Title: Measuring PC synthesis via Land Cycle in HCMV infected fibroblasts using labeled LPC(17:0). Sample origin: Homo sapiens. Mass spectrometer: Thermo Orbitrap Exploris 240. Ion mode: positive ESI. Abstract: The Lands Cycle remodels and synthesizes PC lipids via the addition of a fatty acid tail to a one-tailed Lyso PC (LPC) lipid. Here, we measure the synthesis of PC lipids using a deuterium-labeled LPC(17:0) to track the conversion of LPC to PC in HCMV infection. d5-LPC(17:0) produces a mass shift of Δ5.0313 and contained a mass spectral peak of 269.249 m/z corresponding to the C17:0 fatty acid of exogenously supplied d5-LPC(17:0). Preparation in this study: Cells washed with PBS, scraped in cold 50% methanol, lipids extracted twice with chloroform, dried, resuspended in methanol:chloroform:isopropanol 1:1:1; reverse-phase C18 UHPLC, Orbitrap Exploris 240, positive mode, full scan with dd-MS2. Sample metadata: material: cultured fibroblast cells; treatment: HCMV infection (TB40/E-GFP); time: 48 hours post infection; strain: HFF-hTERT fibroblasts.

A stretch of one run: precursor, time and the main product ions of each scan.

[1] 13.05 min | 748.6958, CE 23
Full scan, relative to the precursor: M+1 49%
mass | Int.
228.962 | 100
89.060 | 71
184.074 | 71
219.775 | 61
394.764 | 58
108.979 | 54
526.833 | 54
313.902 | 54
562.862 | 51

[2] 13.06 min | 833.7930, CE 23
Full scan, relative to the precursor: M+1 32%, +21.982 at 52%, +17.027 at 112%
mass | Int.
355.069 | 100
356.070 | 45
299.063 | 28
102.128 | 24
239.095 | 20
429.089 | 19
228.965 | 19
221.085 | 18
357.067 | 16
281.052 | 15
430.089 | 14
300.065 | 12
667.888 | 10
424.772 | 10
415.039 | 9

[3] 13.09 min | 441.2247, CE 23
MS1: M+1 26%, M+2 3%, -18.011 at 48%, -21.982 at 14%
mass | Int.
441.224 | 100
228.966 | 1

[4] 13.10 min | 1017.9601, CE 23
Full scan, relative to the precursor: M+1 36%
mass | Int.
355.069 | 100
299.061 | 49
429.089 | 43
239.095 | 40
221.085 | 37
281.051 | 30
223.064 | 30
202.089 | 28
149.045 | 27
371.101 | 27
359.028 | 26
341.017 | 20
225.044 | 19
356.072 | 19
295.104 | 16

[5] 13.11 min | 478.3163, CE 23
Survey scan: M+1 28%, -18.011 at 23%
mass | Int.
228.966 | 100
202.089 | 95
152.911 | 60
53.929 | 58
139.049 | 57
54.914 | 57
181.833 | 56
56.082 | 55

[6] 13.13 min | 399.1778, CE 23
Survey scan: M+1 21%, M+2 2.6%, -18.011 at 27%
mass | Int.
399.178 | 100
134.118 | 1
116.107 | 1
380.352 | 1
57.070 | 1
381.355 | 1

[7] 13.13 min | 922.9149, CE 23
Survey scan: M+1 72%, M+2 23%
mass | Int.
102.128 | 100

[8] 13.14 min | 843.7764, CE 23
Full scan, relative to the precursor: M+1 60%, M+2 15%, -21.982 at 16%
mass | Int.
843.776 | 100
228.961 | 1

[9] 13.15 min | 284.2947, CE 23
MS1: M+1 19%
mass | Int.
284.294 | 100

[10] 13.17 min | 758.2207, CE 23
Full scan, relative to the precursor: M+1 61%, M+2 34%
mass | Int.
299.062 | 100
429.088 | 62
503.107 | 56
355.070 | 47
415.037 | 45
281.051 | 44
359.028 | 31
341.018 | 18
239.095 | 18
221.085 | 17
295.103 | 12
149.045 | 10
184.074 | 9
225.043 | 9
758.217 | 9
167.056 | 8
475.002 | 6
338.017 | 6
635.609 | 5
203.257 | 5
290.971 | 5
212.041 | 5
201.091 | 5
216.861 | 4
554.748 | 4
246.992 | 4
210.241 | 4

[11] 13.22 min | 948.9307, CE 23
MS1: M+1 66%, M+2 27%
mass | Int.
102.128 | 100
202.090 | 3

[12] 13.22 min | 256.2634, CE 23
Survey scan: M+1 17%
mass | Int.
256.263 | 100

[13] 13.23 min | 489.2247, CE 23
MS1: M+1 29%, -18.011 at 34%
mass | Int.
489.225 | 100
377.188 | 3
433.249 | 2
98.995 | 1
132.929 | 1
94.014 | 1
201.193 | 1

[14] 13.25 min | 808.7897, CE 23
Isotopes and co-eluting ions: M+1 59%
mass | Int.
228.963 | 100
102.128 | 61
376.742 | 51
224.940 | 49
599.614 | 48
291.029 | 45
236.736 | 44
184.075 | 44
226.872 | 44
101.976 | 43
471.969 | 40
292.934 | 37

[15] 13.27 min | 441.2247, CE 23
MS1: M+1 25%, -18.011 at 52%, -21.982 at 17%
mass | Int.
441.225 | 100
202.078 | 2

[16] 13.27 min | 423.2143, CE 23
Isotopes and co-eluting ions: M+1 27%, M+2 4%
mass | Int.
423.214 | 100
202.078 | 4
89.060 | 1
162.170 | 1
69.910 | 1
279.102 | 1
350.247 | 1
157.846 | 1

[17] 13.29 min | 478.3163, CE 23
mass | Int.
202.078 | 100
318.728 | 23
127.006 | 19
234.110 | 19

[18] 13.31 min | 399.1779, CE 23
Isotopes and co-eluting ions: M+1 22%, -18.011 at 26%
mass | Int.
399.178 | 100
134.117 | 1
116.107 | 1
380.354 | 1
381.355 | 1

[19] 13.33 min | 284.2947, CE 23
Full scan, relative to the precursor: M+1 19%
mass | Int.
284.294 | 100

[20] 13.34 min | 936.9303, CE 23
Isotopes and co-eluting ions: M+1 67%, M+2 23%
mass | Int.
102.128 | 100
228.965 | 3

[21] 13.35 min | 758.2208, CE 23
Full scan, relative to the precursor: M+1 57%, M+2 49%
mass | Int.
299.062 | 100
503.107 | 70
429.088 | 69
415.036 | 50
359.029 | 48
355.070 | 45
281.051 | 42
239.095 | 20
221.085 | 15
341.020 | 12
149.045 | 12
167.056 | 11
225.043 | 10
295.104 | 10
299.082 | 9
758.224 | 8
184.074 | 8
624.399 | 8
311.915 | 6
148.006 | 6
719.110 | 6
239.110 | 6
270.127 | 5
345.386 | 5
102.100 | 5
168.207 | 5

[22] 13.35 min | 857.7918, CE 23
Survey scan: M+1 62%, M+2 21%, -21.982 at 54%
mass | Int.
857.792 | 100
202.089 | 1

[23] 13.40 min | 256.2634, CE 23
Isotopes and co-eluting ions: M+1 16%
mass | Int.
256.263 | 100

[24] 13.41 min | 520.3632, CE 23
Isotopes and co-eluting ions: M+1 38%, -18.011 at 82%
mass | Int.
183.852 | 100
127.010 | 100
339.051 | 90
354.651 | 86
274.813 | 75

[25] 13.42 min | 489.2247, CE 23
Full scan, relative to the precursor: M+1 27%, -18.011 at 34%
mass | Int.
489.225 | 100
377.188 | 2
433.251 | 2
228.961 | 1
228.974 | 1
242.882 | 1
188.051 | 1
455.778 | 1
120.898 | 1
118.957 | 1
299.122 | 1
111.062 | 1

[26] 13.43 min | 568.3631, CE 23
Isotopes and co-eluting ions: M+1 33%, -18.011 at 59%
mass | Int.
483.273 | 100
261.279 | 24
96.085 | 23
297.707 | 23

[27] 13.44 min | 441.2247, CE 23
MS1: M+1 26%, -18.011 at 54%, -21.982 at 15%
mass | Int.
441.224 | 100
228.969 | 1

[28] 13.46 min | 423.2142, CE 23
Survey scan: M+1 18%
mass | Int.
423.214 | 100
52.010 | 1
390.318 | 1
199.080 | 1
185.014 | 1
77.024 | 1

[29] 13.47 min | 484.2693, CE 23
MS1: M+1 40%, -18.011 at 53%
mass | Int.
484.275 | 100
399.177 | 17
467.358 | 9
89.060 | 7
107.967 | 7
202.089 | 7
177.112 | 5
321.785 | 4
133.085 | 4
95.980 | 4
289.836 | 4
327.201 | 4
326.070 | 3
345.074 | 3

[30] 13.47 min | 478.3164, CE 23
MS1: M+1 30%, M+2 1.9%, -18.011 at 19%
mass | Int.
228.964 | 100
54.351 | 56
162.034 | 55
77.148 | 54
113.620 | 53
209.331 | 53
61.363 | 52
85.615 | 52
79.216 | 51
113.547 | 50
79.250 | 44

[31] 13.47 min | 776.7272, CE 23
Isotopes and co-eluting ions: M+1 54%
mass | Int.
184.074 | 100
202.089 | 59
369.351 | 45
491.972 | 43
592.994 | 35
348.693 | 33

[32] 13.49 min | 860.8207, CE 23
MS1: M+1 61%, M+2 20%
mass | Int.
102.128 | 100
228.971 | 23
228.959 | 20
172.043 | 19
371.867 | 18
367.176 | 17
261.089 | 17
204.813 | 16

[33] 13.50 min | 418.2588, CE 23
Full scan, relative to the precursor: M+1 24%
mass | Int.
228.959 | 100
202.089 | 79
74.059 | 58
126.847 | 52
372.434 | 51
112.910 | 50
179.043 | 49
155.190 | 48
148.951 | 45
272.269 | 45
275.836 | 44

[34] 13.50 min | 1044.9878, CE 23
mass | Int.
202.089 | 100
608.049 | 60
153.913 | 56
481.007 | 55
351.963 | 53
664.553 | 51
465.060 | 49
211.138 | 48
851.837 | 47
583.241 | 47

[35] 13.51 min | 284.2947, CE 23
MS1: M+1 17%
mass | Int.
284.294 | 100

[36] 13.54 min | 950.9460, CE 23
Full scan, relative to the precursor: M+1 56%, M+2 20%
mass | Int.
102.128 | 100
202.078 | 16
677.637 | 4
663.618 | 3
203.082 | 3

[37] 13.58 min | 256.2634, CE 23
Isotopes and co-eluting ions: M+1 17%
mass | Int.
256.263 | 100

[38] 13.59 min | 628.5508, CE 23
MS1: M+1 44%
mass | Int.
563.138 | 100
223.793 | 84
261.909 | 77
263.243 | 77
114.083 | 70

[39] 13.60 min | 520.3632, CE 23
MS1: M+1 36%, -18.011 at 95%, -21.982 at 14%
mass | Int.
258.596 | 100
133.889 | 87
67.952 | 86
92.821 | 80
73.463 | 77
305.393 | 77
76.318 | 77
90.756 | 74

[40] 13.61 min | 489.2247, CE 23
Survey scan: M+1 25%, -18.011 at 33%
mass | Int.
489.225 | 100
377.188 | 2
433.251 | 2
228.969 | 2
95.963 | 1
461.502 | 1
58.976 | 1
